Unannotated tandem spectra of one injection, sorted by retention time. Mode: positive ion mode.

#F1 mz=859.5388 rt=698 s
859.5458: 100.0
226.9503: 32.2
770.8325: 14.5
857.5112: 13.7
292.1786: 12.9
441.2880: 12.0
230.1553: 11.6
431.9276: 11.4
186.1197: 11.2
535.0019: 11.2

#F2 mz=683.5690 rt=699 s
683.5700: 100.0
401.3127: 30.6
402.3166: 11.6
663.4467: 4.5
664.4317: 3.8
403.3107: 3.8
613.3389: 3.0
427.3244: 2.8
226.9539: 2.8
681.3749: 2.3

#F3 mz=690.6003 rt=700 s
690.5996: 100.0
603.5309: 79.3
616.5630: 55.8
604.5316: 43.1
617.5696: 19.6
687.4357: 17.4
688.3934: 12.2
226.9483: 11.5
646.6149: 11.1
618.5739: 10.0

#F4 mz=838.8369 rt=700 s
226.9502: 100.0
566.8807: 37.0
362.9246: 26.7
498.8966: 25.6
702.8536: 24.7
634.8777: 19.4
158.9624: 17.7
430.9146: 14.0
173.0793: 13.4
265.9565: 12.4

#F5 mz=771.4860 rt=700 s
771.4871: 100.0
226.9505: 99.4
108.0804: 41.6
498.8984: 39.9
430.9189: 26.7
566.8893: 26.3
362.9224: 23.7
441.2608: 20.0
158.9655: 18.3
365.3595: 18.3

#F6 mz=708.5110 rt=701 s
495.2650: 100.0
708.5101: 66.2
663.4537: 47.3
496.2674: 43.3
551.3282: 40.6
439.2047: 23.4
664.4587: 21.2
552.3320: 19.1
607.3877: 17.5
662.5926: 12.9

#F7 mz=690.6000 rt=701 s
690.6006: 100.0
603.5309: 82.7
687.4379: 62.7
604.5335: 51.5
616.5672: 45.8
686.4413: 24.3
617.5670: 23.6
226.9469: 14.0
688.4390: 13.0
587.5424: 8.8

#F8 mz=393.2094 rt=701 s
393.2093: 100.0
226.9540: 13.6
284.2977: 9.0
391.2104: 5.4
175.1142: 5.1
120.9853: 5.0
325.0747: 5.0
390.1799: 4.8
158.9630: 4.3
267.2891: 4.3

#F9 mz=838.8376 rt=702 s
173.0769: 100.0
226.9506: 67.2
566.8907: 34.6
430.9131: 34.3
702.8729: 24.5
158.9645: 19.0
265.9607: 18.0
362.9266: 18.0
771.4783: 15.0
453.7908: 12.0

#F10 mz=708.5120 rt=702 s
495.2653: 100.0
708.5094: 69.7
551.3287: 59.9
663.4523: 56.7
496.2679: 33.3
664.4551: 26.4
439.2034: 23.9
552.3318: 18.4
607.3909: 16.3
440.2082: 10.4

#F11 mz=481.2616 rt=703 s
481.2610: 100.0
479.2614: 10.9
441.2980: 10.6
217.1115: 10.2
107.9650: 10.0
204.1155: 9.9
365.1704: 9.1
166.0843: 8.6
353.1493: 8.6
391.2067: 8.6

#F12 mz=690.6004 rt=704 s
687.4401: 100.0
690.5988: 73.2
603.5281: 46.4
686.4379: 42.9
688.4421: 29.0
617.5638: 12.3
604.5294: 12.2
616.5646: 11.4
362.1944: 8.1
495.2607: 7.1

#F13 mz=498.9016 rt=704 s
226.9507: 100.0
158.9636: 30.5
495.5646: 24.5
430.9039: 20.3
496.5725: 18.5
497.2765: 12.4
497.2038: 10.8
362.9234: 9.7
455.3077: 9.7
457.2820: 9.3

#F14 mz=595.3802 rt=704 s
595.3795: 100.0
525.2863: 27.3
226.9513: 22.8
362.9219: 14.2
120.9852: 12.6
411.4428: 12.4
332.1806: 9.5
430.9176: 9.3
449.1682: 8.9
593.5087: 8.6

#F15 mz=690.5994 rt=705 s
687.4402: 100.0
686.4382: 45.6
603.5289: 36.1
690.5999: 32.7
688.4441: 22.9
604.5354: 18.2
616.5637: 10.2
617.5709: 8.2
495.2646: 7.4
663.4601: 7.4

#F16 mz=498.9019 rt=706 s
226.9499: 100.0
158.9633: 28.8
294.9396: 23.2
497.3571: 15.6
184.8906: 15.2
362.9225: 14.5
495.5677: 14.1
496.5344: 12.6
90.9809: 11.8
389.2559: 11.6

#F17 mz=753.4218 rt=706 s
685.4323: 100.0
686.4368: 39.0
226.9498: 36.4
401.3121: 27.5
683.5665: 19.8
687.4442: 17.9
685.5781: 17.1
420.2536: 16.7
94.0652: 14.3
753.4312: 14.3

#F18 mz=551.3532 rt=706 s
551.3522: 100.0
508.5421: 83.4
509.5384: 32.7
481.2580: 31.0
482.2633: 22.4
503.2511: 18.3
548.4709: 16.8
510.5475: 12.5
549.3271: 12.5
464.5240: 12.0

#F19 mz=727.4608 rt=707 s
685.4354: 100.0
686.4384: 52.1
687.4421: 11.2
727.4582: 6.6

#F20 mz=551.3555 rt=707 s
508.5425: 100.0
551.3531: 74.8
481.2621: 24.9
509.5467: 21.5
549.5906: 15.3
549.3395: 15.0
510.5585: 10.9
482.2638: 9.9
226.9456: 8.8
466.5432: 8.6

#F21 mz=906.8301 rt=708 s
226.9503: 100.0
566.8859: 32.2
158.9659: 25.0
634.8768: 24.1
498.9097: 22.5
770.8530: 21.9
245.0989: 20.7
362.9269: 20.3
903.5811: 20.3
702.8666: 17.6

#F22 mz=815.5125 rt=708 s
815.5125: 100.0
150.1276: 42.0
226.9491: 36.6
136.1133: 16.3
158.9619: 13.9
151.1348: 12.0
684.4462: 9.6
57.0468: 9.2
683.5630: 9.0
159.0982: 8.7

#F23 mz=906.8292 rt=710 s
226.9505: 100.0
430.9105: 20.7
634.8786: 19.6
362.9267: 17.6
903.5591: 14.4
294.9439: 13.2
904.5594: 12.7
158.9613: 12.2
566.8851: 12.1
770.8582: 11.9

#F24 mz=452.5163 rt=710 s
452.5166: 100.0
234.2215: 8.4
291.9195: 8.4
414.1398: 7.9
419.2425: 7.0
413.2682: 6.5
379.1719: 6.4
381.1354: 6.4
316.9940: 6.2
382.1813: 6.2

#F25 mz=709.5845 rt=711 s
709.5824: 100.0
427.3263: 32.1
663.4527: 24.8
495.2614: 21.4
707.4570: 14.1
664.4574: 13.9
439.2005: 12.4
662.5901: 9.7
428.3303: 8.8
551.3276: 7.6

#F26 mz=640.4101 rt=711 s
640.4039: 100.0
569.3144: 51.3
282.3316: 15.2
127.0418: 13.0
440.8755: 13.0
336.9391: 12.8
477.2506: 12.8
637.4354: 12.5
275.1215: 12.3
199.0990: 11.8

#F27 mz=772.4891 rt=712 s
498.9011: 100.0
226.9502: 86.8
158.9644: 56.9
430.9130: 42.9
362.9225: 42.4
566.8840: 36.9
227.9531: 30.2
469.9325: 28.4
772.4841: 27.7
499.9018: 18.5

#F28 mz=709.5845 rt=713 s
709.5802: 100.0
427.3294: 29.7
663.4566: 21.2
495.2678: 18.5
265.9675: 14.0
551.3251: 10.9
661.5822: 10.9
496.2730: 9.9
226.9491: 9.0
437.1516: 7.6

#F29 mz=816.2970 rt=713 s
226.9504: 100.0
430.9099: 34.4
813.4763: 27.4
395.2388: 26.9
646.6075: 26.9
270.9787: 25.5
464.3218: 25.0
216.0505: 24.1
254.0729: 24.1
814.0264: 24.1

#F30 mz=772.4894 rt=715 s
226.9503: 100.0
430.9145: 44.2
362.9264: 40.1
772.4849: 36.6
158.9645: 34.7
566.8853: 31.7
634.8743: 24.4
498.9031: 21.5
129.9828: 18.9
701.4113: 14.5

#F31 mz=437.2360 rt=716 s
437.2347: 100.0
263.0954: 5.7
239.1423: 5.0
372.2480: 4.7
435.1829: 4.7
391.8054: 4.6
391.3013: 4.5
203.0621: 4.4
280.1598: 4.3
331.1856: 4.3

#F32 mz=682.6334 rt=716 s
682.6340: 100.0
401.3140: 92.1
613.3445: 28.6
680.6409: 24.1
612.1415: 20.0
663.4631: 17.6
135.0866: 14.3
275.0862: 14.1
186.0979: 13.8
650.4618: 13.5

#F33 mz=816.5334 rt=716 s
226.9515: 100.0
362.9239: 44.8
663.1161: 39.5
814.6605: 39.5
430.9211: 38.9
566.9014: 38.9
447.9002: 33.1
805.2911: 33.1
426.9065: 31.4
311.2661: 30.8

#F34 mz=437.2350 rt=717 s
437.2362: 100.0
301.1770: 8.1
181.1626: 5.5
184.8836: 5.5
139.1346: 5.3
298.1727: 4.9
435.2667: 4.7
214.2676: 4.6
263.1052: 4.6
320.8577: 4.6

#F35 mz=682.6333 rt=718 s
682.6343: 100.0
613.3339: 31.4
430.9107: 24.8
226.9468: 24.0
663.4453: 15.9
680.5989: 15.4
264.9485: 15.2
227.9594: 13.7
159.9656: 13.2
469.9156: 12.7

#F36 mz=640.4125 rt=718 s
640.4099: 100.0
570.3306: 31.5
265.9650: 30.2
569.3161: 25.8
136.1103: 22.3
583.7226: 20.4
637.3755: 19.4
432.9274: 18.8
123.0939: 18.1
637.3038: 17.8

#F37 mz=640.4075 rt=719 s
640.4155: 100.0
569.3118: 31.9
226.9507: 25.2
155.0625: 18.4
183.0668: 18.4
261.1341: 18.4
636.9096: 18.1
133.0886: 16.8
329.2509: 16.4
160.9664: 16.1

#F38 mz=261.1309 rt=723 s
261.1300: 100.0
163.0229: 4.9
165.0750: 4.0
137.1109: 3.9
134.0750: 3.5
199.9089: 3.3
108.8662: 3.1
67.0044: 2.8
259.0846: 2.8

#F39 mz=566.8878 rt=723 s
226.9509: 100.0
362.9234: 59.1
158.9639: 44.0
430.9100: 30.1
294.9423: 25.5
265.9588: 19.9
522.5472: 16.8
90.9777: 15.6
565.2009: 14.5
510.5531: 13.6

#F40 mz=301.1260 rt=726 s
301.1268: 100.0
299.1890: 7.0
232.9832: 6.4
163.0411: 3.8
167.0142: 3.7
252.8761: 3.5
259.8900: 3.5
46.9372: 3.5
184.8892: 3.5
295.8198: 3.4

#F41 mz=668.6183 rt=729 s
668.6188: 100.0
158.9625: 9.3
226.9511: 8.2
362.9256: 6.5
430.9132: 4.3
136.1133: 3.5
428.3830: 3.4
144.0974: 3.1
666.5976: 2.3
162.1176: 2.3

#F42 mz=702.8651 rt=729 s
226.9515: 100.0
430.9134: 60.1
158.9628: 56.9
566.8881: 20.6
362.9271: 20.1
498.8908: 19.8
431.9232: 12.9
699.6175: 10.0
700.6445: 9.8
698.8611: 9.7

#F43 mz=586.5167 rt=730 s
586.5159: 100.0
584.3405: 18.9
226.9524: 18.3
551.3320: 17.4
538.5821: 16.7
272.9316: 13.7
583.3317: 13.7
577.3591: 12.8
311.9284: 11.7
584.6039: 11.5

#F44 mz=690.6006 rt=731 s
690.5965: 100.0
603.5310: 71.8
616.5621: 28.1
604.5330: 19.5
605.5270: 16.6
226.9491: 12.9
687.4379: 12.5
617.5689: 11.7
509.8380: 7.5
688.3865: 6.8

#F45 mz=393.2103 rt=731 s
393.2077: 100.0
149.0195: 10.7
226.9500: 8.5
391.2752: 6.5
391.1923: 6.4
260.9688: 6.3
107.9649: 5.3
189.0798: 5.0
348.7838: 5.0
298.2995: 4.8

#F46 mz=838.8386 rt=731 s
226.9504: 100.0
566.8890: 29.9
702.8598: 22.1
362.9294: 17.6
430.9153: 14.7
634.8745: 12.1
158.9630: 11.4
771.4825: 10.8
294.9366: 10.2
407.9505: 8.2

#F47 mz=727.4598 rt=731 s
727.4599: 100.0
685.4319: 38.5
686.4346: 25.0
226.9521: 12.7
725.4223: 7.3
159.0077: 7.2
228.2086: 6.7
378.2388: 6.7
156.0800: 6.4
158.9616: 6.4

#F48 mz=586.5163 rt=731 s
586.5146: 100.0
226.9510: 22.3
583.2651: 9.8
164.0259: 9.6
242.9306: 9.6
177.1082: 9.5
311.9368: 9.3
282.2889: 9.1
551.8230: 9.1
584.3674: 9.1

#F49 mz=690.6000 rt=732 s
690.5968: 100.0
603.5308: 82.4
604.5376: 41.5
616.5615: 20.5
617.5717: 18.2
622.4561: 8.4
130.9868: 7.0
618.5533: 6.7
621.4467: 6.6
687.3976: 6.6

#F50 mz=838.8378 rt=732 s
226.9492: 100.0
702.8581: 38.2
430.9175: 37.2
566.8883: 30.3
498.9013: 25.1
294.9376: 21.6
158.9646: 18.8
227.9504: 16.6
703.8627: 15.2
265.9613: 14.3

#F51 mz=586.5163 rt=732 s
586.5165: 100.0
584.8815: 11.5
265.9621: 10.8
550.3286: 10.4
243.9396: 10.0
485.2857: 9.6
158.9639: 9.4
271.9689: 9.4
583.3293: 9.4
366.1218: 8.8

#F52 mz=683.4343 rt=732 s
683.4324: 100.0
226.9540: 8.3
353.2137: 6.8
430.9144: 6.1
498.9083: 5.9
311.2905: 5.6
566.8669: 5.4
679.9184: 5.3
301.2942: 5.2
387.2990: 5.2

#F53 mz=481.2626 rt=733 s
481.2628: 100.0
441.3016: 11.2
479.2662: 7.9
435.2174: 7.4
149.0261: 7.0
414.8063: 6.2
437.0504: 5.5
325.0579: 5.3
208.9384: 5.2
478.5476: 5.2

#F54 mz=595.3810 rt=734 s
595.3821: 100.0
226.9546: 18.2
525.2853: 16.8
388.8575: 14.9
430.9207: 13.1
458.9454: 12.4
593.3592: 9.4
466.5403: 8.2
353.0802: 8.1
199.0919: 7.8

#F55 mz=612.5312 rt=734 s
612.5330: 100.0
609.3762: 39.3
609.6560: 36.4
610.5659: 20.6
564.5475: 19.5
269.3047: 18.3
610.3652: 18.3
282.2720: 18.1
610.3988: 17.8
610.6696: 16.6

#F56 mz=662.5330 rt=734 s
662.5342: 100.0
226.9498: 13.5
362.9270: 10.4
434.3256: 9.0
158.9660: 8.6
320.8678: 7.8
578.5197: 7.1
430.9201: 6.2
254.0015: 5.8
294.9346: 5.6

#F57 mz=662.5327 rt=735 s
662.5341: 100.0
362.9178: 8.7
430.9161: 6.8
226.9553: 5.4
659.3674: 5.2
660.5527: 4.9
659.3230: 4.3
154.0471: 4.0
390.6727: 3.5
498.9026: 3.3

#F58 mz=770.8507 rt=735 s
226.9526: 100.0
634.8748: 39.1
498.9025: 31.4
362.9270: 23.8
430.9183: 23.4
566.8871: 13.2
702.8610: 12.7
186.1174: 10.3
158.9640: 9.1
469.9277: 8.5

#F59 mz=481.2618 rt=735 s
481.2650: 100.0
441.2977: 17.1
479.2513: 9.8
438.3869: 8.6
371.1785: 7.9
254.1411: 7.7
226.9587: 7.1
478.5475: 7.1
129.9891: 6.8
441.3463: 6.8

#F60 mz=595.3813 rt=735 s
595.3827: 100.0
525.2845: 20.7
226.9483: 16.4
362.9309: 12.8
158.9606: 12.4
254.2787: 12.3
492.5551: 11.7
593.3675: 11.6
526.2914: 11.0
539.5911: 9.1

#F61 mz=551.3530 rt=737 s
551.3518: 100.0
481.2588: 17.6
254.2833: 13.8
482.2723: 13.7
465.5252: 12.5
508.5359: 12.0
171.0585: 8.6
226.9515: 8.6
158.9628: 8.4
355.2216: 8.4

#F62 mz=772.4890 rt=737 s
226.9513: 100.0
772.4887: 84.1
430.9135: 48.3
362.9224: 41.1
498.8977: 40.6
566.8927: 25.0
768.5278: 18.3
158.9636: 15.7
634.8769: 14.5
499.8903: 14.3

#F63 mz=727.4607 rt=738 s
727.4591: 100.0
685.4326: 57.5
662.5225: 22.8
686.4484: 16.7
226.9509: 15.6
663.5219: 11.7
687.4485: 11.1
546.3484: 8.0
430.9002: 7.9
159.9629: 7.7

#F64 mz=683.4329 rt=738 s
683.4329: 100.0
640.5479: 16.2
226.9479: 9.6
405.9311: 6.6
158.9626: 6.4
122.0922: 6.2
430.9085: 5.9
641.5836: 5.8
269.0980: 5.6
496.2772: 5.5

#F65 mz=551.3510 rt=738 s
551.3531: 100.0
481.2590: 26.4
254.2844: 14.4
549.2574: 14.0
299.3420: 13.1
549.8103: 10.2
151.9799: 10.0
333.9329: 10.0
225.2538: 9.5
520.3264: 8.9

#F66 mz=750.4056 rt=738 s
709.3786: 100.0
711.3774: 50.8
710.3800: 40.8
712.3780: 23.0
747.8430: 9.6
746.8360: 9.4
226.9527: 8.0
362.9256: 5.5
713.3866: 5.2
708.4426: 5.0

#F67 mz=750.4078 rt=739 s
709.3793: 100.0
711.3796: 64.1
710.3834: 49.0
712.3823: 24.3
746.8409: 7.8
226.9506: 5.8
430.9106: 4.7

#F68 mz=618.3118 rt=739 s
315.0552: 100.0
521.2236: 66.2
577.2864: 65.5
523.2221: 52.8
333.0683: 51.8
317.0544: 42.8
579.2858: 37.5
335.0659: 26.9
316.0583: 26.4
522.2263: 21.5

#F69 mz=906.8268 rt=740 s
226.9504: 100.0
430.9189: 46.1
770.8451: 44.7
634.8674: 35.2
903.5552: 32.1
904.5726: 28.4
362.9228: 24.9
498.8985: 18.9
566.8782: 16.3
193.1656: 12.8

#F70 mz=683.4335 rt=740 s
683.4307: 100.0
640.5524: 16.3
430.3488: 12.5
613.3413: 12.2
265.9597: 9.0
614.3478: 9.0
636.4918: 7.4
681.5762: 7.1
496.8579: 6.7
226.9552: 6.6

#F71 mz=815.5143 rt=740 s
815.5052: 100.0
226.9515: 35.8
362.9238: 20.1
325.0565: 14.8
466.5253: 14.6
158.9627: 13.8
268.9621: 12.3
349.9257: 11.9
433.8134: 11.0
430.9176: 10.8

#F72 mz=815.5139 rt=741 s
815.5017: 100.0
226.9515: 22.8
813.4714: 14.7
430.9122: 13.2
542.9247: 12.6
533.3447: 11.5
337.1516: 11.1
813.7250: 11.1
362.9271: 10.7
543.9686: 10.7

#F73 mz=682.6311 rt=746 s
682.6319: 100.0
680.5073: 16.2
362.9213: 14.2
226.9473: 13.6
613.3362: 11.9
447.9547: 11.7
200.9517: 11.5
158.9665: 10.5
230.9437: 10.5
270.9785: 10.3

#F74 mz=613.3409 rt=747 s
613.3436: 100.0
226.9531: 13.8
609.6732: 9.7
565.5515: 9.4
183.0671: 7.9
610.6987: 7.8
135.0036: 7.6
339.0338: 7.6
481.2921: 7.5
279.0952: 7.3

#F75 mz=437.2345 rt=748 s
437.2359: 100.0
435.2914: 6.6
372.1563: 5.9
149.0186: 5.6
300.9666: 5.3
230.8050: 5.0
371.1588: 4.9
434.3048: 4.6
435.2244: 4.6
252.8858: 4.5

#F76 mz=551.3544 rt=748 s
551.3540: 100.0
481.2560: 36.5
209.0358: 22.0
482.2641: 18.6
549.5980: 11.6
152.1470: 11.1
317.1473: 11.1
465.2529: 10.7
548.5697: 10.0
254.2898: 9.8

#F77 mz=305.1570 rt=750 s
305.1558: 100.0
303.1432: 13.3
236.2056: 6.8
303.1043: 5.4
123.0870: 5.2
289.1853: 4.3
212.2299: 3.7
303.2004: 3.7

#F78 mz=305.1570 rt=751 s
305.1564: 100.0
303.1414: 11.5
273.1027: 4.8
158.9653: 4.3
261.2007: 3.8
264.0390: 3.8
280.0566: 3.8
303.1013: 3.1

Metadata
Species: Cyanobacteria
Mass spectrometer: maXis
Study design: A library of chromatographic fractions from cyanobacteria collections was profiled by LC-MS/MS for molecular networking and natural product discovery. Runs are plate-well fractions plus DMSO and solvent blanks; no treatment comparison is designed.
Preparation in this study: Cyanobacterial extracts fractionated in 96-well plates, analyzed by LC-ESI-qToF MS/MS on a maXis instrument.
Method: LC-ESI-qToF MS/MS, maXis
Study: Cyanobacteria
